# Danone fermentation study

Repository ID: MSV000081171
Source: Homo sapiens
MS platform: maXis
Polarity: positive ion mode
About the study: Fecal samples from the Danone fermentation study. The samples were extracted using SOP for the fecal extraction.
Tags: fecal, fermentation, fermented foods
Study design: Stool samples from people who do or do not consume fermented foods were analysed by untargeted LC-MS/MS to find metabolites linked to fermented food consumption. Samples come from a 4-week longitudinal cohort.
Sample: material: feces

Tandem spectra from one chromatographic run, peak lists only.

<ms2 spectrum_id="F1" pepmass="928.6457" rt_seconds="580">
<data>
<pt mz="81.032" intensity="23"/>
<pt mz="87.044" intensity="71"/>
<pt mz="117.091" intensity="33"/>
<pt mz="175.134" intensity="23"/>
<pt mz="389.248" intensity="18"/>
<pt mz="447.289" intensity="20"/>
<pt mz="505.333" intensity="34"/>
<pt mz="563.372" intensity="44"/>
<pt mz="564.381" intensity="23"/>
<pt mz="621.417" intensity="52"/>
<pt mz="679.461" intensity="54"/>
<pt mz="737.506" intensity="30"/>
<pt mz="795.547" intensity="40"/>
<pt mz="853.599" intensity="19"/>
<pt mz="854.589" intensity="22"/>
<pt mz="907.607" intensity="40"/>
<pt mz="908.120" intensity="36"/>
<pt mz="908.614" intensity="31"/>
<pt mz="921.668" intensity="19"/>
<pt mz="925.671" intensity="51"/>
<pt mz="926.672" intensity="32"/>
<pt mz="928.645" intensity="100"/>
</data>
</ms2>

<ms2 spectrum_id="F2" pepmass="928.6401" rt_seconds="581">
<data>
<pt mz="87.043" intensity="100"/>
<pt mz="99.080" intensity="18"/>
<pt mz="115.075" intensity="18"/>
<pt mz="117.089" intensity="27"/>
<pt mz="447.295" intensity="22"/>
<pt mz="563.377" intensity="23"/>
<pt mz="621.412" intensity="35"/>
<pt mz="679.457" intensity="26"/>
<pt mz="737.502" intensity="36"/>
<pt mz="738.505" intensity="21"/>
<pt mz="795.543" intensity="30"/>
<pt mz="853.577" intensity="17"/>
<pt mz="854.580" intensity="17"/>
<pt mz="879.108" intensity="21"/>
<pt mz="907.618" intensity="84"/>
<pt mz="908.119" intensity="47"/>
<pt mz="908.614" intensity="40"/>
<pt mz="909.139" intensity="19"/>
<pt mz="925.655" intensity="24"/>
<pt mz="926.167" intensity="22"/>
<pt mz="926.686" intensity="18"/>
<pt mz="928.651" intensity="95"/>
</data>
</ms2>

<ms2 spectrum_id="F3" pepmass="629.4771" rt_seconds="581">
<data>
<pt mz="81.030" intensity="7"/>
<pt mz="87.044" intensity="8"/>
<pt mz="99.078" intensity="5"/>
<pt mz="117.090" intensity="14"/>
<pt mz="175.128" intensity="9"/>
<pt mz="186.124" intensity="8"/>
<pt mz="215.138" intensity="5"/>
<pt mz="244.166" intensity="6"/>
<pt mz="247.829" intensity="5"/>
<pt mz="267.179" intensity="12"/>
<pt mz="313.198" intensity="4"/>
<pt mz="317.173" intensity="60"/>
<pt mz="318.175" intensity="18"/>
<pt mz="345.205" intensity="5"/>
<pt mz="389.255" intensity="4"/>
<pt mz="447.295" intensity="7"/>
<pt mz="467.323" intensity="4"/>
<pt mz="554.373" intensity="6"/>
<pt mz="621.412" intensity="6"/>
<pt mz="626.503" intensity="15"/>
<pt mz="627.454" intensity="9"/>
<pt mz="629.472" intensity="100"/>
</data>
</ms2>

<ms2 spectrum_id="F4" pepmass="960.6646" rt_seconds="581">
<data>
<pt mz="117.089" intensity="3"/>
<pt mz="337.108" intensity="3"/>
<pt mz="389.246" intensity="2"/>
<pt mz="447.301" intensity="4"/>
<pt mz="505.315" intensity="2"/>
<pt mz="679.453" intensity="2"/>
<pt mz="738.530" intensity="2"/>
<pt mz="792.588" intensity="4"/>
<pt mz="793.610" intensity="3"/>
<pt mz="795.547" intensity="2"/>
<pt mz="853.604" intensity="2"/>
<pt mz="931.102" intensity="2"/>
<pt mz="931.640" intensity="4"/>
<pt mz="950.168" intensity="3"/>
<pt mz="956.657" intensity="2"/>
<pt mz="957.167" intensity="4"/>
<pt mz="957.335" intensity="2"/>
<pt mz="957.674" intensity="9"/>
<pt mz="957.987" intensity="2"/>
<pt mz="958.199" intensity="14"/>
<pt mz="958.691" intensity="14"/>
<pt mz="960.663" intensity="100"/>
</data>
</ms2>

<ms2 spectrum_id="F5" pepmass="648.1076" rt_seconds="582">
<data>
<pt mz="97.063" intensity="3"/>
<pt mz="117.091" intensity="8"/>
<pt mz="175.132" intensity="7"/>
<pt mz="248.164" intensity="4"/>
<pt mz="256.957" intensity="4"/>
<pt mz="267.175" intensity="5"/>
<pt mz="287.194" intensity="4"/>
<pt mz="313.204" intensity="5"/>
<pt mz="337.103" intensity="70"/>
<pt mz="338.105" intensity="14"/>
<pt mz="361.232" intensity="5"/>
<pt mz="409.766" intensity="4"/>
<pt mz="438.294" intensity="3"/>
<pt mz="487.330" intensity="4"/>
<pt mz="505.339" intensity="6"/>
<pt mz="563.366" intensity="3"/>
<pt mz="564.379" intensity="4"/>
<pt mz="622.412" intensity="3"/>
<pt mz="645.457" intensity="4"/>
<pt mz="645.499" intensity="10"/>
<pt mz="646.433" intensity="12"/>
<pt mz="648.110" intensity="100"/>
</data>
</ms2>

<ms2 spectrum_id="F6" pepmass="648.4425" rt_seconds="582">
<data>
<pt mz="81.031" intensity="4"/>
<pt mz="99.079" intensity="3"/>
<pt mz="117.091" intensity="7"/>
<pt mz="175.132" intensity="9"/>
<pt mz="186.124" intensity="3"/>
<pt mz="215.146" intensity="6"/>
<pt mz="233.173" intensity="3"/>
<pt mz="247.833" intensity="5"/>
<pt mz="267.175" intensity="5"/>
<pt mz="273.188" intensity="5"/>
<pt mz="325.219" intensity="3"/>
<pt mz="337.104" intensity="75"/>
<pt mz="338.109" intensity="7"/>
<pt mz="361.245" intensity="3"/>
<pt mz="387.229" intensity="4"/>
<pt mz="447.293" intensity="4"/>
<pt mz="645.454" intensity="4"/>
<pt mz="645.513" intensity="3"/>
<pt mz="646.458" intensity="7"/>
<pt mz="646.510" intensity="3"/>
<pt mz="646.931" intensity="4"/>
<pt mz="648.441" intensity="100"/>
</data>
</ms2>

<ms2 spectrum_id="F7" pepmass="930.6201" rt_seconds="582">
<data>
<pt mz="87.044" intensity="12"/>
<pt mz="99.080" intensity="2"/>
<pt mz="115.079" intensity="2"/>
<pt mz="117.088" intensity="2"/>
<pt mz="175.131" intensity="3"/>
<pt mz="203.128" intensity="2"/>
<pt mz="233.173" intensity="2"/>
<pt mz="389.250" intensity="2"/>
<pt mz="505.340" intensity="2"/>
<pt mz="563.360" intensity="2"/>
<pt mz="621.425" intensity="3"/>
<pt mz="679.460" intensity="3"/>
<pt mz="879.107" intensity="2"/>
<pt mz="880.623" intensity="2"/>
<pt mz="884.614" intensity="2"/>
<pt mz="907.617" intensity="7"/>
<pt mz="908.122" intensity="11"/>
<pt mz="908.621" intensity="4"/>
<pt mz="927.675" intensity="3"/>
<pt mz="928.143" intensity="24"/>
<pt mz="928.645" intensity="27"/>
<pt mz="930.622" intensity="100"/>
</data>
</ms2>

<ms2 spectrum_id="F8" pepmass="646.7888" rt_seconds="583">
<data>
<pt mz="81.031" intensity="30"/>
<pt mz="117.092" intensity="14"/>
<pt mz="175.133" intensity="13"/>
<pt mz="233.177" intensity="9"/>
<pt mz="247.828" intensity="26"/>
<pt mz="261.149" intensity="9"/>
<pt mz="337.105" intensity="100"/>
<pt mz="361.233" intensity="14"/>
<pt mz="383.257" intensity="9"/>
<pt mz="389.254" intensity="15"/>
<pt mz="409.257" intensity="9"/>
<pt mz="409.767" intensity="8"/>
<pt mz="438.305" intensity="9"/>
<pt mz="447.301" intensity="14"/>
<pt mz="496.833" intensity="11"/>
<pt mz="503.315" intensity="15"/>
<pt mz="608.411" intensity="15"/>
<pt mz="621.417" intensity="13"/>
<pt mz="643.471" intensity="13"/>
<pt mz="643.513" intensity="9"/>
<pt mz="644.494" intensity="10"/>
<pt mz="646.784" intensity="10"/>
</data>
</ms2>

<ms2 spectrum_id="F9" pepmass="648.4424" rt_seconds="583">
<data>
<pt mz="81.032" intensity="3"/>
<pt mz="99.080" intensity="4"/>
<pt mz="115.075" intensity="4"/>
<pt mz="117.091" intensity="5"/>
<pt mz="186.125" intensity="3"/>
<pt mz="215.143" intensity="4"/>
<pt mz="247.833" intensity="3"/>
<pt mz="267.179" intensity="3"/>
<pt mz="273.181" intensity="3"/>
<pt mz="305.873" intensity="2"/>
<pt mz="325.223" intensity="3"/>
<pt mz="337.104" intensity="52"/>
<pt mz="338.104" intensity="7"/>
<pt mz="389.247" intensity="3"/>
<pt mz="505.332" intensity="4"/>
<pt mz="563.378" intensity="4"/>
<pt mz="608.421" intensity="3"/>
<pt mz="646.454" intensity="4"/>
<pt mz="646.527" intensity="3"/>
<pt mz="646.747" intensity="3"/>
<pt mz="646.792" intensity="3"/>
<pt mz="648.444" intensity="100"/>
</data>
</ms2>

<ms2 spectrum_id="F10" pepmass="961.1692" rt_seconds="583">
<data>
<pt mz="117.089" intensity="3"/>
<pt mz="233.176" intensity="1"/>
<pt mz="389.248" intensity="1"/>
<pt mz="505.337" intensity="1"/>
<pt mz="563.370" intensity="2"/>
<pt mz="621.416" intensity="3"/>
<pt mz="679.452" intensity="3"/>
<pt mz="737.499" intensity="2"/>
<pt mz="738.511" intensity="2"/>
<pt mz="795.564" intensity="2"/>
<pt mz="796.553" intensity="2"/>
<pt mz="853.592" intensity="1"/>
<pt mz="956.726" intensity="1"/>
<pt mz="957.184" intensity="3"/>
<pt mz="957.678" intensity="3"/>
<pt mz="957.999" intensity="1"/>
<pt mz="958.185" intensity="15"/>
<pt mz="958.686" intensity="15"/>
<pt mz="959.193" intensity="12"/>
<pt mz="959.513" intensity="2"/>
<pt mz="959.657" intensity="23"/>
<pt mz="961.168" intensity="100"/>
</data>
</ms2>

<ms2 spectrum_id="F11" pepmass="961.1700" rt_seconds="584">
<data>
<pt mz="99.080" intensity="3"/>
<pt mz="117.092" intensity="2"/>
<pt mz="157.124" intensity="2"/>
<pt mz="233.174" intensity="2"/>
<pt mz="389.247" intensity="2"/>
<pt mz="447.295" intensity="2"/>
<pt mz="505.336" intensity="2"/>
<pt mz="621.421" intensity="3"/>
<pt mz="679.468" intensity="2"/>
<pt mz="737.502" intensity="3"/>
<pt mz="795.541" intensity="2"/>
<pt mz="853.579" intensity="2"/>
<pt mz="957.168" intensity="2"/>
<pt mz="957.686" intensity="2"/>
<pt mz="958.003" intensity="2"/>
<pt mz="958.190" intensity="15"/>
<pt mz="958.689" intensity="14"/>
<pt mz="959.120" intensity="2"/>
<pt mz="959.191" intensity="9"/>
<pt mz="959.518" intensity="2"/>
<pt mz="959.659" intensity="18"/>
<pt mz="961.171" intensity="100"/>
</data>
</ms2>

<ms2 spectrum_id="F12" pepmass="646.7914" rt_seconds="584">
<data>
<pt mz="81.030" intensity="26"/>
<pt mz="99.079" intensity="23"/>
<pt mz="101.099" intensity="15"/>
<pt mz="117.089" intensity="27"/>
<pt mz="157.106" intensity="9"/>
<pt mz="157.115" intensity="10"/>
<pt mz="175.132" intensity="18"/>
<pt mz="215.151" intensity="9"/>
<pt mz="247.830" intensity="27"/>
<pt mz="305.873" intensity="13"/>
<pt mz="306.209" intensity="12"/>
<pt mz="325.213" intensity="14"/>
<pt mz="337.104" intensity="100"/>
<pt mz="389.248" intensity="16"/>
<pt mz="447.294" intensity="31"/>
<pt mz="467.308" intensity="16"/>
<pt mz="503.320" intensity="10"/>
<pt mz="505.341" intensity="10"/>
<pt mz="525.352" intensity="15"/>
<pt mz="563.372" intensity="14"/>
<pt mz="621.425" intensity="15"/>
<pt mz="646.794" intensity="10"/>
</data>
</ms2>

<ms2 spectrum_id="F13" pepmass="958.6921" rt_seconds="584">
<data>
<pt mz="81.031" intensity="14"/>
<pt mz="99.080" intensity="13"/>
<pt mz="115.071" intensity="13"/>
<pt mz="117.093" intensity="30"/>
<pt mz="175.137" intensity="14"/>
<pt mz="233.177" intensity="22"/>
<pt mz="389.254" intensity="23"/>
<pt mz="447.295" intensity="20"/>
<pt mz="505.336" intensity="20"/>
<pt mz="563.378" intensity="14"/>
<pt mz="621.423" intensity="27"/>
<pt mz="622.426" intensity="13"/>
<pt mz="679.461" intensity="53"/>
<pt mz="680.459" intensity="14"/>
<pt mz="737.503" intensity="38"/>
<pt mz="795.546" intensity="25"/>
<pt mz="853.586" intensity="31"/>
<pt mz="911.614" intensity="15"/>
<pt mz="955.697" intensity="16"/>
<pt mz="956.235" intensity="14"/>
<pt mz="957.165" intensity="27"/>
<pt mz="958.690" intensity="100"/>
</data>
</ms2>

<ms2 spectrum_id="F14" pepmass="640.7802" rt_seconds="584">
<data>
<pt mz="81.030" intensity="43"/>
<pt mz="99.081" intensity="39"/>
<pt mz="117.090" intensity="43"/>
<pt mz="175.134" intensity="69"/>
<pt mz="186.122" intensity="32"/>
<pt mz="215.149" intensity="25"/>
<pt mz="233.174" intensity="33"/>
<pt mz="247.831" intensity="29"/>
<pt mz="273.186" intensity="33"/>
<pt mz="302.208" intensity="34"/>
<pt mz="325.198" intensity="27"/>
<pt mz="337.098" intensity="28"/>
<pt mz="409.267" intensity="31"/>
<pt mz="438.294" intensity="37"/>
<pt mz="447.289" intensity="43"/>
<pt mz="467.302" intensity="24"/>
<pt mz="496.333" intensity="26"/>
<pt mz="505.340" intensity="32"/>
<pt mz="637.422" intensity="23"/>
<pt mz="638.097" intensity="100"/>
<pt mz="638.425" intensity="87"/>
<pt mz="638.761" intensity="66"/>
</data>
</ms2>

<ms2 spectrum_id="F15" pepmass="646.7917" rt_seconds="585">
<data>
<pt mz="99.080" intensity="32"/>
<pt mz="117.091" intensity="88"/>
<pt mz="175.133" intensity="49"/>
<pt mz="186.126" intensity="36"/>
<pt mz="215.149" intensity="27"/>
<pt mz="233.176" intensity="23"/>
<pt mz="244.163" intensity="30"/>
<pt mz="247.833" intensity="54"/>
<pt mz="248.164" intensity="23"/>
<pt mz="267.178" intensity="55"/>
<pt mz="302.208" intensity="22"/>
<pt mz="305.874" intensity="39"/>
<pt mz="325.220" intensity="29"/>
<pt mz="337.105" intensity="100"/>
<pt mz="380.253" intensity="25"/>
<pt mz="389.250" intensity="24"/>
<pt mz="409.268" intensity="22"/>
<pt mz="438.283" intensity="23"/>
<pt mz="447.294" intensity="37"/>
<pt mz="505.332" intensity="33"/>
<pt mz="621.418" intensity="28"/>
<pt mz="646.791" intensity="26"/>
</data>
</ms2>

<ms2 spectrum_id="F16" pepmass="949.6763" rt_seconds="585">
<data>
<pt mz="101.098" intensity="10"/>
<pt mz="115.075" intensity="11"/>
<pt mz="117.091" intensity="28"/>
<pt mz="157.124" intensity="8"/>
<pt mz="175.135" intensity="11"/>
<pt mz="186.125" intensity="8"/>
<pt mz="233.175" intensity="14"/>
<pt mz="244.164" intensity="17"/>
<pt mz="273.186" intensity="24"/>
<pt mz="302.210" intensity="8"/>
<pt mz="360.249" intensity="10"/>
<pt mz="447.290" intensity="9"/>
<pt mz="621.410" intensity="12"/>
<pt mz="679.462" intensity="8"/>
<pt mz="680.466" intensity="8"/>
<pt mz="795.553" intensity="11"/>
<pt mz="911.631" intensity="8"/>
<pt mz="923.134" intensity="8"/>
<pt mz="945.641" intensity="57"/>
<pt mz="946.144" intensity="100"/>
<pt mz="946.647" intensity="52"/>
<pt mz="947.147" intensity="19"/>
</data>
</ms2>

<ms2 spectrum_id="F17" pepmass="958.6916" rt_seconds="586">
<data>
<pt mz="115.075" intensity="7"/>
<pt mz="117.091" intensity="11"/>
<pt mz="157.121" intensity="9"/>
<pt mz="175.131" intensity="7"/>
<pt mz="389.248" intensity="10"/>
<pt mz="447.298" intensity="9"/>
<pt mz="505.336" intensity="14"/>
<pt mz="563.376" intensity="11"/>
<pt mz="621.419" intensity="24"/>
<pt mz="622.419" intensity="8"/>
<pt mz="679.460" intensity="19"/>
<pt mz="680.457" intensity="9"/>
<pt mz="737.509" intensity="15"/>
<pt mz="738.513" intensity="8"/>
<pt mz="795.545" intensity="22"/>
<pt mz="796.548" intensity="11"/>
<pt mz="853.592" intensity="10"/>
<pt mz="911.631" intensity="15"/>
<pt mz="955.709" intensity="12"/>
<pt mz="956.217" intensity="11"/>
<pt mz="957.171" intensity="11"/>
<pt mz="958.696" intensity="100"/>
</data>
</ms2>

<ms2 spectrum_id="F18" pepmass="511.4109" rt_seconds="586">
<data>
<pt mz="133.083" intensity="6"/>
<pt mz="142.937" intensity="93"/>
<pt mz="160.947" intensity="8"/>
<pt mz="175.067" intensity="5"/>
<pt mz="202.181" intensity="5"/>
<pt mz="217.056" intensity="9"/>
<pt mz="227.142" intensity="10"/>
<pt mz="228.149" intensity="8"/>
<pt mz="254.248" intensity="22"/>
<pt mz="265.168" intensity="5"/>
<pt mz="282.284" intensity="20"/>
<pt mz="283.277" intensity="6"/>
<pt mz="299.308" intensity="8"/>
<pt mz="337.107" intensity="9"/>
<pt mz="430.290" intensity="5"/>
<pt mz="445.227" intensity="6"/>
<pt mz="493.369" intensity="6"/>
<pt mz="508.579" intensity="6"/>
<pt mz="509.266" intensity="6"/>
<pt mz="509.506" intensity="16"/>
<pt mz="509.584" intensity="9"/>
<pt mz="511.411" intensity="100"/>
</data>
</ms2>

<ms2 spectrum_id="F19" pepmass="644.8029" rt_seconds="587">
<data>
<pt mz="81.031" intensity="85"/>
<pt mz="99.080" intensity="90"/>
<pt mz="117.091" intensity="100"/>
<pt mz="157.123" intensity="40"/>
<pt mz="175.130" intensity="55"/>
<pt mz="186.123" intensity="57"/>
<pt mz="215.142" intensity="53"/>
<pt mz="228.818" intensity="48"/>
<pt mz="233.175" intensity="56"/>
<pt mz="244.166" intensity="44"/>
<pt mz="247.830" intensity="69"/>
<pt mz="267.177" intensity="43"/>
<pt mz="305.870" intensity="76"/>
<pt mz="380.249" intensity="42"/>
<pt mz="389.252" intensity="68"/>
<pt mz="409.270" intensity="64"/>
<pt mz="438.284" intensity="51"/>
<pt mz="447.291" intensity="85"/>
<pt mz="505.332" intensity="48"/>
<pt mz="563.378" intensity="80"/>
<pt mz="621.424" intensity="66"/>
<pt mz="641.448" intensity="47"/>
</data>
</ms2>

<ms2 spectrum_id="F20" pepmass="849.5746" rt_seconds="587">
<data>
<pt mz="81.031" intensity="6"/>
<pt mz="87.042" intensity="7"/>
<pt mz="99.081" intensity="8"/>
<pt mz="115.077" intensity="6"/>
<pt mz="205.113" intensity="5"/>
<pt mz="209.129" intensity="6"/>
<pt mz="600.073" intensity="6"/>
<pt mz="677.505" intensity="11"/>
<pt mz="678.507" intensity="12"/>
<pt mz="679.533" intensity="8"/>
<pt mz="681.543" intensity="13"/>
<pt mz="805.526" intensity="7"/>
<pt mz="820.193" intensity="6"/>
<pt mz="826.586" intensity="8"/>
<pt mz="827.072" intensity="11"/>
<pt mz="827.567" intensity="8"/>
<pt mz="845.078" intensity="13"/>
<pt mz="845.613" intensity="10"/>
<pt mz="846.605" intensity="9"/>
<pt mz="847.105" intensity="34"/>
<pt mz="847.606" intensity="30"/>
<pt mz="849.573" intensity="100"/>
</data>
</ms2>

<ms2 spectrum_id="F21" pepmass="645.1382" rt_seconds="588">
<data>
<pt mz="81.032" intensity="43"/>
<pt mz="99.080" intensity="48"/>
<pt mz="117.089" intensity="100"/>
<pt mz="175.133" intensity="60"/>
<pt mz="186.123" intensity="53"/>
<pt mz="215.145" intensity="32"/>
<pt mz="247.830" intensity="48"/>
<pt mz="267.175" intensity="55"/>
<pt mz="305.873" intensity="57"/>
<pt mz="306.202" intensity="35"/>
<pt mz="325.219" intensity="40"/>
<pt mz="344.899" intensity="35"/>
<pt mz="380.245" intensity="46"/>
<pt mz="389.250" intensity="51"/>
<pt mz="409.764" intensity="35"/>
<pt mz="438.286" intensity="41"/>
<pt mz="447.296" intensity="71"/>
<pt mz="496.326" intensity="51"/>
<pt mz="505.335" intensity="65"/>
<pt mz="563.384" intensity="45"/>
<pt mz="621.422" intensity="55"/>
<pt mz="641.428" intensity="42"/>
</data>
</ms2>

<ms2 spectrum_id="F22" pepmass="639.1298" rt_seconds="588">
<data>
<pt mz="99.081" intensity="32"/>
<pt mz="117.090" intensity="100"/>
<pt mz="175.132" intensity="38"/>
<pt mz="186.125" intensity="48"/>
<pt mz="215.147" intensity="67"/>
<pt mz="228.819" intensity="32"/>
<pt mz="233.176" intensity="30"/>
<pt mz="244.162" intensity="32"/>
<pt mz="247.829" intensity="52"/>
<pt mz="267.176" intensity="43"/>
<pt mz="302.210" intensity="29"/>
<pt mz="302.713" intensity="28"/>
<pt mz="325.199" intensity="41"/>
<pt mz="380.248" intensity="33"/>
<pt mz="389.252" intensity="40"/>
<pt mz="409.269" intensity="38"/>
<pt mz="438.288" intensity="59"/>
<pt mz="447.294" intensity="48"/>
<pt mz="467.309" intensity="51"/>
<pt mz="496.327" intensity="32"/>
<pt mz="496.828" intensity="30"/>
<pt mz="505.333" intensity="36"/>
</data>
</ms2>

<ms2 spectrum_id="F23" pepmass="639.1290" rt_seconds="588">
<data>
<pt mz="81.031" intensity="82"/>
<pt mz="99.080" intensity="54"/>
<pt mz="117.091" intensity="83"/>
<pt mz="157.104" intensity="56"/>
<pt mz="175.133" intensity="50"/>
<pt mz="186.123" intensity="65"/>
<pt mz="215.146" intensity="76"/>
<pt mz="228.818" intensity="43"/>
<pt mz="233.174" intensity="42"/>
<pt mz="244.167" intensity="70"/>
<pt mz="247.828" intensity="100"/>
<pt mz="267.176" intensity="96"/>
<pt mz="273.187" intensity="68"/>
<pt mz="302.206" intensity="41"/>
<pt mz="380.244" intensity="69"/>
<pt mz="389.252" intensity="43"/>
<pt mz="409.266" intensity="73"/>
<pt mz="438.288" intensity="69"/>
<pt mz="447.296" intensity="46"/>
<pt mz="496.330" intensity="55"/>
<pt mz="496.827" intensity="37"/>
<pt mz="637.185" intensity="39"/>
</data>
</ms2>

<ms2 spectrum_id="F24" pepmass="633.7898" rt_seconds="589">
<data>
<pt mz="81.030" intensity="32"/>
<pt mz="87.043" intensity="19"/>
<pt mz="101.095" intensity="18"/>
<pt mz="108.086" intensity="30"/>
<pt mz="115.074" intensity="21"/>
<pt mz="117.091" intensity="53"/>
<pt mz="137.105" intensity="25"/>
<pt mz="166.128" intensity="29"/>
<pt mz="175.131" intensity="28"/>
<pt mz="186.123" intensity="19"/>
<pt mz="195.802" intensity="20"/>
<pt mz="273.189" intensity="18"/>
<pt mz="319.187" intensity="84"/>
<pt mz="320.193" intensity="15"/>
<pt mz="349.253" intensity="14"/>
<pt mz="389.249" intensity="18"/>
<pt mz="447.289" intensity="14"/>
<pt mz="505.323" intensity="13"/>
<pt mz="563.379" intensity="26"/>
<pt mz="621.424" intensity="14"/>
<pt mz="631.426" intensity="16"/>
<pt mz="631.489" intensity="100"/>
</data>
</ms2>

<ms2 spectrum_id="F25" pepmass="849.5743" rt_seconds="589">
<data>
<pt mz="157.121" intensity="7"/>
<pt mz="175.133" intensity="4"/>
<pt mz="215.162" intensity="5"/>
<pt mz="235.159" intensity="5"/>
<pt mz="533.382" intensity="4"/>
<pt mz="677.508" intensity="14"/>
<pt mz="678.511" intensity="8"/>
<pt mz="679.517" intensity="5"/>
<pt mz="681.558" intensity="5"/>
<pt mz="805.520" intensity="6"/>
<pt mz="807.999" intensity="8"/>
<pt mz="826.565" intensity="10"/>
<pt mz="827.076" intensity="7"/>
<pt mz="827.572" intensity="6"/>
<pt mz="828.561" intensity="6"/>
<pt mz="845.089" intensity="7"/>
<pt mz="845.586" intensity="13"/>
<pt mz="845.646" intensity="7"/>
<pt mz="846.587" intensity="6"/>
<pt mz="847.090" intensity="16"/>
<pt mz="847.602" intensity="20"/>
<pt mz="849.573" intensity="100"/>
</data>
</ms2>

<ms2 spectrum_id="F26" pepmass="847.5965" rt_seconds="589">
<data>
<pt mz="142.940" intensity="27"/>
<pt mz="157.121" intensity="30"/>
<pt mz="222.751" intensity="12"/>
<pt mz="233.172" intensity="14"/>
<pt mz="235.162" intensity="15"/>
<pt mz="241.108" intensity="14"/>
<pt mz="677.504" intensity="46"/>
<pt mz="679.532" intensity="34"/>
<pt mz="733.485" intensity="13"/>
<pt mz="805.527" intensity="17"/>
<pt mz="808.010" intensity="18"/>
<pt mz="827.073" intensity="16"/>
<pt mz="827.119" intensity="14"/>
<pt mz="827.573" intensity="13"/>
<pt mz="843.560" intensity="75"/>
<pt mz="844.060" intensity="88"/>
<pt mz="844.577" intensity="99"/>
<pt mz="845.082" intensity="100"/>
<pt mz="845.586" intensity="67"/>
<pt mz="845.694" intensity="14"/>
<pt mz="846.077" intensity="16"/>
<pt mz="847.597" intensity="100"/>
</data>
</ms2>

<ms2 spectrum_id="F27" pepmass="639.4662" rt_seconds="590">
<data>
<pt mz="81.031" intensity="67"/>
<pt mz="99.080" intensity="77"/>
<pt mz="117.091" intensity="100"/>
<pt mz="175.134" intensity="54"/>
<pt mz="186.124" intensity="81"/>
<pt mz="233.176" intensity="66"/>
<pt mz="244.165" intensity="62"/>
<pt mz="247.833" intensity="69"/>
<pt mz="248.162" intensity="49"/>
<pt mz="267.177" intensity="95"/>
<pt mz="302.206" intensity="48"/>
<pt mz="325.202" intensity="48"/>
<pt mz="351.225" intensity="48"/>
<pt mz="380.244" intensity="68"/>
<pt mz="380.747" intensity="48"/>
<pt mz="409.270" intensity="74"/>
<pt mz="438.287" intensity="94"/>
<pt mz="447.293" intensity="94"/>
<pt mz="467.311" intensity="93"/>
<pt mz="467.811" intensity="61"/>
<pt mz="496.335" intensity="77"/>
<pt mz="621.417" intensity="54"/>
</data>
</ms2>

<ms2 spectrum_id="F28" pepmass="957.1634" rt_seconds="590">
<data>
<pt mz="87.045" intensity="65"/>
<pt mz="99.080" intensity="25"/>
<pt mz="117.090" intensity="39"/>
<pt mz="157.124" intensity="20"/>
<pt mz="389.254" intensity="23"/>
<pt mz="447.297" intensity="38"/>
<pt mz="505.336" intensity="46"/>
<pt mz="506.339" intensity="18"/>
<pt mz="563.374" intensity="53"/>
<pt mz="621.423" intensity="51"/>
<pt mz="622.419" intensity="17"/>
<pt mz="679.463" intensity="56"/>
<pt mz="737.501" intensity="43"/>
<pt mz="738.506" intensity="19"/>
<pt mz="795.540" intensity="63"/>
<pt mz="853.590" intensity="53"/>
<pt mz="854.592" intensity="25"/>
<pt mz="911.631" intensity="23"/>
<pt mz="937.130" intensity="18"/>
<pt mz="954.683" intensity="18"/>
<pt mz="955.187" intensity="18"/>
<pt mz="957.171" intensity="100"/>
</data>
</ms2>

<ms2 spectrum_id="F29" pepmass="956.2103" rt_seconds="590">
<data>
<pt mz="87.044" intensity="87"/>
<pt mz="117.091" intensity="61"/>
<pt mz="233.176" intensity="39"/>
<pt mz="389.250" intensity="73"/>
<pt mz="447.297" intensity="41"/>
<pt mz="505.337" intensity="67"/>
<pt mz="563.376" intensity="74"/>
<pt mz="621.417" intensity="97"/>
<pt mz="622.421" intensity="41"/>
<pt mz="679.467" intensity="85"/>
<pt mz="680.458" intensity="33"/>
<pt mz="737.505" intensity="73"/>
<pt mz="738.510" intensity="57"/>
<pt mz="795.553" intensity="100"/>
<pt mz="796.551" intensity="32"/>
<pt mz="853.582" intensity="81"/>
<pt mz="911.630" intensity="56"/>
<pt mz="912.628" intensity="34"/>
<pt mz="936.633" intensity="41"/>
<pt mz="937.146" intensity="43"/>
<pt mz="937.644" intensity="47"/>
<pt mz="956.218" intensity="35"/>
</data>
</ms2>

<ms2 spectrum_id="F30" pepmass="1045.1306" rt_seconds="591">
<data>
<pt mz="125.061" intensity="2"/>
<pt mz="157.104" intensity="3"/>
<pt mz="365.126" intensity="3"/>
<pt mz="390.042" intensity="2"/>
<pt mz="489.305" intensity="3"/>
<pt mz="835.195" intensity="2"/>
<pt mz="952.586" intensity="3"/>
<pt mz="958.782" intensity="2"/>
<pt mz="959.640" intensity="9"/>
<pt mz="960.142" intensity="19"/>
<pt mz="960.358" intensity="2"/>
<pt mz="960.666" intensity="70"/>
<pt mz="960.965" intensity="2"/>
<pt mz="961.167" intensity="100"/>
<pt mz="961.561" intensity="2"/>
<pt mz="961.667" intensity="54"/>
<pt mz="962.175" intensity="30"/>
<pt mz="962.676" intensity="6"/>
<pt mz="1007.268" intensity="2"/>
<pt mz="1040.648" intensity="3"/>
<pt mz="1040.711" intensity="7"/>
<pt mz="1045.128" intensity="2"/>
</data>
</ms2>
